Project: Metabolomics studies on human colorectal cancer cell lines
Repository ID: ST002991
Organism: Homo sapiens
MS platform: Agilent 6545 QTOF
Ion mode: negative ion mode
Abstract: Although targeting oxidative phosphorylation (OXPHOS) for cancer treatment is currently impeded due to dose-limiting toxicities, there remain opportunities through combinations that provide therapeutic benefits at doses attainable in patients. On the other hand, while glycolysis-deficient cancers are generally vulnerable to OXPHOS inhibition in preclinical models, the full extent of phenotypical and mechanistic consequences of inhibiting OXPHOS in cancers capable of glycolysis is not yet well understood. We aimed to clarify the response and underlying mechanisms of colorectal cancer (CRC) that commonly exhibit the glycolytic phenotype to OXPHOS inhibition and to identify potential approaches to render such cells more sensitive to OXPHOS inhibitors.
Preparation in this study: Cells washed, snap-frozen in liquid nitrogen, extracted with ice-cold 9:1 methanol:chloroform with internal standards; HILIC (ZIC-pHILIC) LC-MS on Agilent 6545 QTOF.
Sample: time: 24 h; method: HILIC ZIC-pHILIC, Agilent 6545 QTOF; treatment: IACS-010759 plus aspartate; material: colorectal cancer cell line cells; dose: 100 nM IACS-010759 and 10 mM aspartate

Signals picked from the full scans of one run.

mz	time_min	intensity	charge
319.047	17.32	3.4e3	-
312.113	17.32	2.1e3	-
205.072	17.33	6.2e3	-
319.026	17.33	6.2e3	1
114.033	17.33	4.9e3	-
300.080	17.33	3.9e3	-
273.005	17.33	2.1e3	-
300.101	17.33	2.0e3	-
314.039	17.33	2.0e3	-
304.070	17.34	1.0e4	-
134.035	17.34	4.9e3	-
562.896	17.34	4.3e3	-
287.049	17.35	7.1e3	-
161.061	17.35	4.9e3	-
331.003	17.35	2.6e3	-
444.995	17.35	2.2e3	-
304.089	17.38	5.2e3	-
239.160	17.38	2.5e3	-
394.996	17.39	2.7e3	-
345.002	17.39	2.6e3	-
81.964	17.39	2.2e3	-
1053.027	17.39	2.0e3	-
87.009	17.39	2.0e3	-
301.007	17.40	2.3e3	-
115.017	17.41	9.2e3	1
243.100	17.41	2.0e3	-
114.020	17.42	9.8e3	-
279.045	17.42	4.6e3	-
134.048	17.42	2.9e3	-
257.931	17.42	2.2e3	-
279.026	17.43	1.1e4	-
133.047	17.43	1.0e4	-
271.023	17.43	4.3e3	-
287.068	17.43	3.6e3	-
267.090	17.43	2.8e3	-
164.000	17.43	2.7e3	-
125.023	17.44	9.8e3	-
487.098	17.44	4.3e3	1
224.023	17.44	3.1e3	-
326.034	17.44	2.1e3	-
